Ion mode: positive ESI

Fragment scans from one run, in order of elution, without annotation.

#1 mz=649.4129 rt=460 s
133.084|331  175.135|409  249.039|377  309.281|568  311.294|1698  312.296|395  639.394|327  645.452|1803  645.900|545  646.460|4841  646.937|709  647.463|2112  647.892|363  649.414|10000

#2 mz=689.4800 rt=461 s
133.080|174  184.073|166  215.129|251  232.135|172  309.279|584  311.292|341  685.918|166  686.061|172  686.412|181  686.451|333  686.947|480  687.431|745  687.944|147  689.482|10000

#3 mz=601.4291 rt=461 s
133.082|158  175.137|139  276.153|125  309.271|201  311.291|820  312.292|210  435.319|125  594.395|161  598.396|1066  598.900|470  599.401|487  599.442|475  599.876|411  601.428|10000

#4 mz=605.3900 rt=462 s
123.117|292  199.130|297  227.226|297  283.262|338  299.135|286  309.281|350  311.294|2117  601.427|712  601.852|303  602.432|4565  602.883|962  603.370|630  603.437|1989  605.388|10000

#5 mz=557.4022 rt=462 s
117.091|146  133.089|140  177.094|195  199.129|162  203.177|185  229.093|136  311.298|389  316.231|123  554.322|188  554.369|1262  554.874|711  555.369|539  555.896|143  557.402|10000

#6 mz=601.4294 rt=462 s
87.042|280  109.100|385  133.082|618  177.112|414  199.132|332  309.277|461  311.295|1440  598.404|1907  598.472|262  598.899|1428  599.342|659  599.401|1003  599.477|501  601.431|10000

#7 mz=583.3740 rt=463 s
216.113|231  282.285|269  283.180|219  283.259|676  309.274|269  311.295|2590  312.284|275  331.155|269  572.886|526  580.346|369  580.388|350  580.879|294  581.378|839  583.374|10000

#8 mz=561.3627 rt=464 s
125.131|286  283.260|323  309.281|276  311.293|2678  312.293|355  527.308|244  550.366|307  558.353|281  558.404|610  558.878|318  559.349|615  559.415|382  559.437|440  561.361|10000

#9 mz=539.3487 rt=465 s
133.079|344  138.035|262  247.241|218  311.295|1401  312.298|620  343.250|242  396.367|242  413.377|393  503.314|674  526.336|363  536.869|281  537.331|533  537.380|228  539.347|10000

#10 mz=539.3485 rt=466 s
103.074|274  133.084|627  161.136|248  211.142|242  232.131|385  299.306|261  311.295|1749  312.297|568  413.365|228  414.382|228  495.275|274  537.344|392  537.397|313  539.349|10000

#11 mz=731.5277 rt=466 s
177.112|235  187.134|206  215.130|770  309.280|891  311.296|795  312.300|235  727.441|252  727.951|1556  728.455|1225  728.554|221  728.959|877  729.469|1505  729.924|286  731.529|10000

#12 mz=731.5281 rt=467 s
89.059|552  215.128|1198  309.274|652  311.294|2632  312.301|403  727.452|869  727.955|5073  728.454|4097  728.964|1049  729.432|782  729.472|745  729.589|379  729.952|875  731.526|10000

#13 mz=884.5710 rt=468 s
89.057|297  133.088|346  204.080|229  227.202|387  309.280|338  880.524|474  880.607|3579  881.245|244  881.545|1173  881.610|1346  882.080|2068  882.558|1185  882.599|1467  884.572|10000

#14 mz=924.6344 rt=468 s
227.200|222  312.302|147  639.359|139  920.690|161  921.590|134  922.011|582  923.102|125  924.635|10000

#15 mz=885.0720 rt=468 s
133.085|788  177.109|388  199.130|410  227.200|826  309.278|383  467.374|377  880.606|9081  880.696|492  881.608|9494  882.088|2275  882.607|4081  883.090|1740  883.565|1028  885.071|10000

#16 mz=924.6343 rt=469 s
227.200|375  228.207|129  311.293|145  312.298|161  639.352|133  640.356|171  920.608|126  920.684|144  921.593|283  921.634|217  922.010|835  923.011|198  923.081|217  924.634|10000

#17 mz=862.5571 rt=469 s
89.059|377  133.085|351  227.206|329  311.294|2751  312.298|1353  313.303|406  858.628|968  859.539|395  859.628|562  860.036|986  860.080|1149  860.578|1459  861.048|551  862.556|10000

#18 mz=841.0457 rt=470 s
184.072|353  836.580|4827  837.583|10000  838.067|981  838.580|3184  839.067|661  841.043|5752

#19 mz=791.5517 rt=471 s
184.073|292  311.292|189  312.299|148  507.275|70  787.596|81  788.543|56  788.592|70  788.659|51  788.997|55  789.494|123  789.531|170  791.550|10000

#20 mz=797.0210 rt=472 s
792.554|2876  793.557|10000  794.039|1149  794.553|3040  795.042|429  797.017|4917

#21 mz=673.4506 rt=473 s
89.058|105  103.074|99  161.144|113  309.279|103  311.295|208  407.187|150  615.443|483  616.453|168  669.450|170  670.457|884  670.561|125  671.464|412  671.941|131  673.450|10000

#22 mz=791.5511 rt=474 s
133.086|51  184.075|304  227.199|82  309.279|52  311.294|75  312.298|103  507.278|129  787.593|151  788.512|143  788.594|73  789.000|62  789.530|290  789.979|54  791.550|10000

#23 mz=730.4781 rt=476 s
133.085|200  166.094|166  188.104|203  205.013|207  249.038|184  254.142|164  311.293|252  425.150|274  691.406|579  692.407|258  693.405|152  727.996|1674  728.502|1903  730.477|10000

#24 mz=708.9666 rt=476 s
89.058|391  117.089|160  133.086|407  144.076|196  175.132|300  177.115|221  311.283|241  697.471|323  705.505|2656  705.595|166  705.985|1384  706.490|2020  706.992|522  708.965|10000

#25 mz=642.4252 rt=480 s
89.059|209  133.085|270  177.112|137  188.102|160  309.280|98  505.291|140  603.358|165  631.434|268  631.933|218  639.413|106  639.946|1027  640.449|790  640.533|119  642.425|10000

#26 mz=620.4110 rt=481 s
245.938|572  267.942|629  289.944|549  351.959|487  393.970|891  413.976|598  455.989|624  475.993|807  477.988|1121  540.006|2209  558.018|940  617.931|537  618.438|694  620.411|10000

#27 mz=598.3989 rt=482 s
80.052|75  89.059|212  117.089|71  133.085|310  177.113|197  210.114|70  221.139|71  232.133|94  461.267|119  587.409|312  587.906|183  595.921|538  596.423|347  598.398|10000

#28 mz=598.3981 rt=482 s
89.058|203  133.086|177  166.092|102  177.113|90  210.115|120  254.145|94  298.166|88  461.271|95  587.409|221  587.912|275  595.427|95  595.920|599  596.426|635  598.396|10000

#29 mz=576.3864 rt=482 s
89.058|346  133.086|259  144.075|105  177.113|195  188.105|113  232.131|216  337.307|152  439.250|117  565.392|316  565.891|193  573.424|141  573.903|413  574.408|475  576.384|10000

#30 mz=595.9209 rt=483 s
89.058|6660  133.084|2236  232.130|2408  254.145|2162  311.299|3538  312.299|2751  358.772|2137  402.296|2800  461.259|4080  587.401|4226  587.906|6338  588.411|3784  594.378|2261  595.920|10000
